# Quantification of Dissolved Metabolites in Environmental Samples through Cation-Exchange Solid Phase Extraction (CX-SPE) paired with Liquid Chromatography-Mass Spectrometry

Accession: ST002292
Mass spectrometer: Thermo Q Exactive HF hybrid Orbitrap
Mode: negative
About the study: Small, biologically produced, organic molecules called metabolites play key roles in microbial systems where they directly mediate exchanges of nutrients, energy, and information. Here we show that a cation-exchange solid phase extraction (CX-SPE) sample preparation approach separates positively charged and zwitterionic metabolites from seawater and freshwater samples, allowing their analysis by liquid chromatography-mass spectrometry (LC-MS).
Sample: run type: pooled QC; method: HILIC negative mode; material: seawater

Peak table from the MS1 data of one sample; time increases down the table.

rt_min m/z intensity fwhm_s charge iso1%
3.64 127.075 4.1e4 22 - -
3.66 95.013 4.1e4 8 - -
3.67 141.000 1.3e5 82 - -
3.69 209.999 1.9e5 83 2 26
3.69 155.071 1.2e5 5 - -
3.69 134.059 7.1e4 16 - -
3.69 242.105 5.8e4 12 - -
3.69 200.057 5.7e4 16 - -
3.69 146.054 5.3e4 13 - -
3.69 154.062 5.1e4 8 - -
3.69 61.005 5.0e4 7 - -
3.69 223.073 5.0e4 9 - -
3.69 172.051 4.7e4 9 - -
3.69 158.054 4.3e4 8 - -
3.69 179.093 4.2e4 11 - -
3.69 243.992 4.0e4 17 - -
3.69 209.986 4.0e4 5 - -
3.71 155.988 2.0e5 5 - -
3.71 269.042 1.6e5 8 - -
3.71 84.950 1.1e5 10 - -
3.71 226.989 6.9e4 5 - -
3.71 198.954 4.4e4 41 - -
3.71 248.080 3.9e4 11 - -
3.72 87.008 2.2e5 56 - -
3.72 167.053 1.2e5 21 - -
3.72 195.082 5.4e4 16 - -
3.74 109.028 5.6e4 11 - -
3.74 162.022 4.1e4 25 - -
3.75 215.999 4.4e4 15 - -
3.77 153.019 1.6e5 11 - -
3.77 194.906 7.6e4 71 - -
3.78 170.996 3.1e5 99 - -
3.78 168.992 3.0e5 20 - -
3.78 61.017 2.8e5 6 - -
3.78 167.053 1.1e5 10 - -
3.78 95.984 5.0e4 24 - -
3.78 150.085 3.9e4 24 - -
3.80 61.001 2.7e5 12 - -
3.80 113.023 6.6e4 16 - -
3.80 139.014 4.5e4 10 - -
3.81 134.046 2.0e5 15 - -
3.81 182.009 9.7e4 5 - -
3.83 256.029 1.1e5 16 - -
3.85 242.013 2.3e5 13 1 18
3.85 173.957 8.3e4 80 - -
3.85 115.029 5.8e4 9 - -
3.85 157.086 4.6e4 51 - -
3.86 92.049 1.5e5 164 - -
3.86 164.035 9.8e4 8 - -
3.86 243.100 6.5e4 15 - -
3.86 140.046 6.0e4 23 - -
3.86 207.066 6.0e4 14 - -
3.86 192.030 5.8e4 14 - -
3.86 134.972 4.3e4 77 - -
3.86 152.035 4.1e4 12 - -
3.88 99.019 2.3e5 20 - -
3.88 149.046 2.2e5 15 - -
3.88 89.013 2.1e5 7 - -
3.88 160.062 1.5e5 14 - -
3.88 107.037 1.4e5 8 - -
3.88 119.060 1.3e5 18 - -
3.88 232.925 1.1e5 51 - -
3.88 110.043 1.1e5 13 - -
3.88 133.040 1.0e5 23 - -
3.88 205.007 9.6e4 11 - -
3.88 98.035 9.1e4 15 - -
3.88 146.024 8.6e4 33 - -
3.88 147.030 8.3e4 18 - -
3.88 243.008 6.3e4 14 - -
3.88 200.057 5.7e4 25 - -
3.88 94.004 5.2e4 16 - -
3.88 93.028 5.1e4 9 - -
3.88 132.039 4.7e4 8 - -
3.88 141.066 4.7e4 7 - -
3.88 137.071 4.4e4 39 - -
3.88 241.084 4.3e4 16 - -
3.88 94.996 4.3e4 25 - -
3.88 134.054 4.1e4 13 - -
3.88 197.083 4.0e4 40 - -
3.88 192.089 4.0e4 12 - -
3.88 137.054 4.0e4 4 - -
3.88 176.046 3.9e4 7 - -
3.91 154.947 3.1e5 100 - -
3.91 200.002 1.9e5 15 - -
3.91 164.107 1.2e5 6 - -
3.91 258.921 6.4e4 64 - -
3.91 257.240 5.5e4 39 - -
3.91 140.985 5.1e4 19 - -
3.91 260.129 4.7e4 20 - -
3.92 61.017 2.1e5 15 - -
3.92 61.116 1.7e5 39 - -
3.92 61.998 8.6e4 19 - -
3.92 256.065 5.2e4 8 - -
3.92 183.004 4.8e4 4 - -
3.92 115.050 4.6e4 29 - -
3.92 99.044 4.5e4 28 - -
3.92 88.003 4.5e4 43 - -
3.92 170.082 3.9e4 18 - -
3.94 212.016 5.8e4 29 - -
3.94 214.018 5.6e4 21 - -
3.94 212.236 5.0e4 19 - -
3.94 165.019 4.3e4 19 - -
3.94 147.019 4.0e4 26 - -
3.97 66.009 3.3e5 13 - -
3.97 61.001 2.6e5 6 - -
3.97 108.056 2.5e5 15 - -
3.97 172.062 2.2e5 8 - -
3.97 67.029 2.0e5 13 - -
3.97 108.019 1.9e5 13 - -
3.97 134.071 1.9e5 13 - -
3.97 97.040 1.8e5 16 - -
3.97 161.083 1.7e5 8 - -
3.97 134.046 1.2e5 6 - -
3.97 79.029 1.1e5 15 - -
3.97 188.093 9.5e4 10 - -
3.97 109.051 8.3e4 9 - -
3.97 151.062 8.0e4 8 - -
3.97 230.105 7.1e4 42 - -
3.97 155.035 6.5e4 10 - -
3.97 193.073 6.4e4 16 - -
3.97 178.061 5.6e4 14 - -
3.97 252.100 5.1e4 25 - -
3.97 194.939 5.1e4 36 - -
3.97 154.061 4.0e4 23 - -
3.99 177.078 2.7e5 14 1 10
3.99 123.067 2.2e5 8 - -
3.99 173.083 2.1e5 16 - -
3.99 162.078 1.8e5 8 - -
3.99 187.062 1.6e5 22 - -
3.99 202.073 1.5e5 8 - -
3.99 216.089 1.4e5 8 - -
3.99 146.035 1.4e5 17 - -
3.99 190.073 1.3e5 18 - -
3.99 104.024 1.2e5 13 - -
3.99 135.055 1.2e5 8 - -
3.99 191.093 1.0e5 7 - -
3.99 210.078 1.0e5 20 - -
3.99 94.040 1.0e5 11 - -
3.99 142.040 9.1e4 8 - -
3.99 188.057 8.5e4 19 - -
3.99 137.046 7.8e4 8 - -
3.99 218.105 7.3e4 8 - -
3.99 139.050 7.1e4 15 - -
3.99 187.073 6.1e4 6 - -
3.99 176.057 6.1e4 14 - -
3.99 61.027 6.0e4 23 - -
3.99 229.084 5.7e4 19 - -
3.99 159.030 5.4e4 14 - -
3.99 129.045 4.9e4 5 - -
3.99 215.104 4.6e4 8 - -
3.99 223.073 4.4e4 16 - -
3.99 153.030 4.0e4 18 - -
3.99 189.089 3.9e4 6 - -
4.00 167.053 1.1e5 28 - -
4.00 139.998 7.7e4 11 - -
4.00 146.046 6.3e4 6 - -
4.00 182.047 3.9e4 13 - -
4.02 159.067 3.3e5 19 - -
4.02 90.009 3.2e5 8 - -
4.02 93.008 2.9e5 7 - -
4.02 135.067 2.2e5 8 - -
4.02 189.078 2.1e5 18 - -
4.02 162.067 2.1e5 15 - -
4.02 116.024 2.1e5 8 - -
4.02 198.078 1.9e5 8 - -
4.02 174.078 1.6e5 8 - -
4.02 184.062 1.5e5 8 - -
4.02 161.046 1.4e5 11 - -
4.02 200.094 1.3e5 19 - -
4.02 199.073 9.9e4 8 - -
4.02 152.046 9.3e4 14 - -
4.02 237.089 8.8e4 19 - -
4.02 127.050 8.0e4 32 - -
4.02 121.059 7.4e4 6 - -
4.02 149.082 6.5e4 6 - -
4.02 179.057 6.1e4 15 - -
4.02 172.051 5.9e4 5 - -
4.02 172.070 5.1e4 16 - -
4.02 147.056 4.8e4 46 - -
4.02 232.084 4.6e4 13 - -
4.02 176.093 4.0e4 6 - -
4.03 69.008 1.5e5 8 - -
4.03 158.046 1.0e5 19 - -
4.03 156.056 9.7e4 8 - -
4.03 76.987 9.0e4 5 - -
4.03 122.071 7.1e4 8 - -
4.03 120.019 7.0e4 15 - -
4.03 76.003 6.4e4 11 - -
4.03 117.019 6.2e4 8 - -
4.03 227.105 5.4e4 16 - -
4.03 125.071 4.5e4 20 - -
4.05 78.973 5.0e4 74 - -
4.07 161.035 9.0e4 13 - -
4.07 114.028 6.6e4 15 - -
4.07 288.910 6.1e4 41 - -
4.07 129.030 5.9e4 48 - -
4.07 199.098 5.2e4 41 - -
4.07 201.509 4.9e4 40 - -
4.07 109.941 4.4e4 109 - -
4.07 157.086 4.2e4 12 - -
4.08 61.017 3.0e5 6 - -
4.08 208.934 2.2e5 53 - -
4.08 173.986 1.0e5 11 - -
4.08 286.912 9.8e4 55 - -
4.08 211.912 6.5e4 23 - -
4.08 312.012 4.8e4 63 - -
4.08 212.235 4.7e4 6 - -
4.08 248.080 4.6e4 17 - -
4.08 326.115 4.5e4 13 - -
4.08 183.004 4.2e4 20 - -
4.10 111.019 2.9e5 17 - -
4.10 61.027 8.1e4 6 - -
4.10 155.942 6.8e4 13 - -
4.10 155.018 4.6e4 9 - -
4.11 243.088 4.0e4 7 - -
4.11 91.039 3.9e4 6 - -
4.13 210.932 1.1e5 31 - -
4.13 113.060 4.2e4 26 - -
4.13 228.205 4.1e4 29 - -
4.17 176.057 6.2e4 8 - -
4.17 243.100 5.1e4 10 - -
4.17 137.046 4.5e4 20 - -
4.19 94.962 4.7e4 65 - -
4.19 221.082 4.3e4 12 - -
4.21 78.966 2.1e5 146 - -
4.21 229.993 5.5e4 35 - -
4.21 178.054 4.5e4 55 - -
4.24 229.001 1.1e5 24 - -
4.24 187.073 5.2e4 8 - -
4.24 127.075 4.7e4 26 - -
4.24 61.004 4.5e4 10 - -
4.25 174.954 5.8e4 73 - -
4.27 164.071 8.5e4 38 - -
4.32 126.904 2.7e5 23 - -
4.33 76.987 5.8e4 7 - -
4.33 211.073 5.2e4 24 - -
4.33 179.057 5.1e4 25 - -
4.33 149.083 4.5e4 9 - -
4.35 108.019 1.5e5 5 - -
4.35 91.039 4.6e4 20 - -
4.38 190.001 3.2e5 33 - -
4.38 61.001 2.8e5 5 - -
4.38 122.035 2.5e5 7 - -
4.38 90.009 2.1e5 10 - -
4.38 93.008 1.9e5 9 - -
4.38 122.024 1.7e5 35 - -
4.38 117.055 1.0e5 50 - -
4.38 191.093 8.2e4 13 - -
4.38 176.082 5.2e4 11 - -
4.38 241.218 5.0e4 26 - -
4.38 200.057 4.9e4 6 - -
4.38 162.030 4.6e4 16 - -
4.38 210.071 4.5e4 11 - -
4.38 189.089 4.4e4 14 - -
4.39 72.992 1.3e5 38 - -
4.39 115.029 6.3e4 23 - -
4.39 187.073 6.1e4 8 - -
4.39 229.084 5.6e4 7 - -
4.39 191.057 5.3e4 9 - -
4.39 243.100 5.3e4 12 - -
4.39 178.062 4.2e4 11 - -
4.39 282.111 4.0e4 7 - -
4.39 170.046 3.9e4 6 - -
4.43 116.024 1.5e5 9 - -
4.43 161.082 1.5e5 12 - -
4.43 134.071 1.3e5 11 - -
4.43 104.024 1.1e5 11 - -
4.43 160.062 1.0e5 22 - -
4.43 61.027 5.8e4 28 - -
4.44 124.051 3.1e5 16 - -
4.44 122.035 2.7e5 9 - -
4.44 66.009 2.4e5 4 - -
4.44 69.008 1.5e5 4 - -
4.44 167.053 1.1e5 28 - -
4.44 147.030 5.5e4 9 - -
4.44 146.054 5.0e4 14 - -
4.44 146.046 4.8e4 11 - -
4.44 155.035 4.7e4 12 - -
4.44 176.057 4.6e4 10 - -
4.44 215.068 4.2e4 9 - -
4.46 313.931 1.5e5 8 - -
4.46 265.158 5.5e4 16 - -
4.47 265.148 6.4e4 8 - -
4.47 182.046 4.1e4 13 - -
4.49 379.138 4.6e4 70 - -
4.50 164.065 1.2e5 19 - -
4.50 211.912 8.0e4 16 - -
4.50 194.004 4.1e4 9 - -
4.52 61.017 2.8e5 9 - -
4.52 157.011 6.2e4 10 - -
4.52 212.236 4.8e4 21 - -
4.54 89.013 1.1e5 10 - -
4.54 228.089 7.3e4 25 - -
4.54 61.027 6.2e4 10 - -
4.54 221.154 5.5e4 49 - -
4.54 257.240 4.5e4 27 - -
4.55 103.039 2.7e5 30 - -
4.55 61.017 1.9e5 16 - -
4.55 285.271 4.6e4 45 - -
4.57 61.978 2.9e5 7 - -
4.57 227.058 6.7e4 8 - -
4.57 281.249 6.0e4 19 - -
4.58 178.054 4.5e4 4 - -
4.58 61.037 4.5e4 7 - -
4.60 66.009 2.3e5 6 - -
4.60 251.032 1.5e5 31 - -
4.60 62.013 1.3e5 7 - -
4.60 138.030 5.3e4 7 - -
4.61 261.097 1.7e5 28 - -
4.61 223.872 1.3e5 11 - -
4.61 212.133 7.7e4 28 - -
4.63 180.093 2.0e5 24 - -
4.63 96.959 1.6e5 55 - -
4.63 61.036 6.9e4 37 - -
4.63 157.086 4.6e4 6 - -
4.66 221.875 1.7e5 10 - -
4.66 62.023 1.1e5 5 - -
4.67 62.012 3.3e5 5 - -
4.67 178.081 1.2e5 18 - -
4.67 229.001 7.5e4 9 - -
4.67 211.946 7.2e4 15 - -
4.71 61.861 2.1e5 9 - -
4.72 135.097 1.2e5 21 - -
4.72 62.023 1.2e5 7 - -
4.75 215.997 9.7e4 25 - -
4.77 135.030 1.7e5 20 - -
4.77 61.018 9.8e4 8 - -
4.78 134.071 1.2e5 6 - -
4.78 161.035 1.0e5 29 - -
4.78 473.283 9.8e4 22 - -
4.78 164.046 7.7e4 8 - -
4.80 143.034 7.6e4 5 - -
4.80 162.939 6.9e4 7 - -
4.80 212.017 6.7e4 25 - -
4.81 238.128 7.3e4 67 - -
4.83 206.163 6.8e4 7 - -
4.84 139.031 1.8e5 31 - -
4.84 61.116 1.6e5 25 - -
4.84 227.058 1.4e5 8 - -
4.86 110.035 3.3e5 3 - -
4.86 68.013 3.3e5 3 - -
4.86 124.051 2.9e5 4 - -
4.86 140.071 9.6e4 24 - -
4.86 293.761 7.6e4 22 - -
4.88 337.331 1.2e5 9 - -
4.88 293.753 7.8e4 18 - -
4.89 316.739 1.7e5 17 - -
4.89 62.006 1.4e5 14 - -
4.89 251.823 1.2e5 17 - -
4.89 318.738 9.1e4 7 - -
4.91 227.062 1.6e5 19 - -
4.91 297.153 1.2e5 72 - -
4.95 111.019 1.0e5 12 - -
4.97 61.969 1.1e5 13 - -
4.98 211.882 1.0e5 8 - -
5.01 61.999 2.4e5 10 - -
5.01 162.939 8.4e4 8 - -
5.03 339.928 1.2e5 26 - -
5.04 108.019 3.2e5 5 - -
5.04 65.997 2.1e5 5 - -
5.07 186.905 3.3e5 19 - -
5.09 62.023 3.2e5 18 - -
5.09 61.975 2.1e5 16 - -
5.09 231.943 1.8e5 28 - -
5.09 479.103 1.4e5 10 - -
5.09 101.980 1.0e5 15 - -
5.10 339.200 2.0e5 24 - -
5.10 146.071 1.8e5 13 - -
5.10 102.055 1.4e5 8 - -
5.10 62.040 1.1e5 6 - -
5.13 304.086 2.9e5 17 - -
5.13 471.944 1.3e5 6 - -
5.13 141.000 1.1e5 7 - -
5.16 144.056 3.2e5 11 - -
5.16 150.066 2.1e5 13 - -
5.16 225.089 2.0e5 7 - -
5.16 162.067 1.6e5 7 - -
5.16 108.056 1.6e5 16 - -
5.18 61.974 2.4e5 10 - -
5.18 62.000 2.0e5 16 - -
5.18 275.072 1.6e5 29 - -
5.21 62.023 2.9e5 16 - -
5.21 175.062 2.4e5 17 - -
5.23 62.032 2.5e5 21 - -
5.23 161.913 2.2e5 28 - -
5.23 339.928 1.6e5 7 - -
5.23 164.071 1.6e5 20 - -
5.23 162.939 1.4e5 11 - -
5.24 227.056 2.1e5 11 - -
5.27 122.024 2.1e5 18 - -
5.27 235.121 1.3e5 88 - -
5.27 473.283 1.2e5 7 - -
5.29 215.997 2.2e5 6 - -
5.29 358.054 2.0e5 28 - -
5.29 227.060 1.7e5 7 - -
5.29 88.003 1.4e5 25 - -
5.29 116.927 1.3e5 33 - -
5.29 211.946 1.1e5 6 - -
5.30 172.121 1.5e5 6 - -
5.32 178.081 2.1e5 4 - -
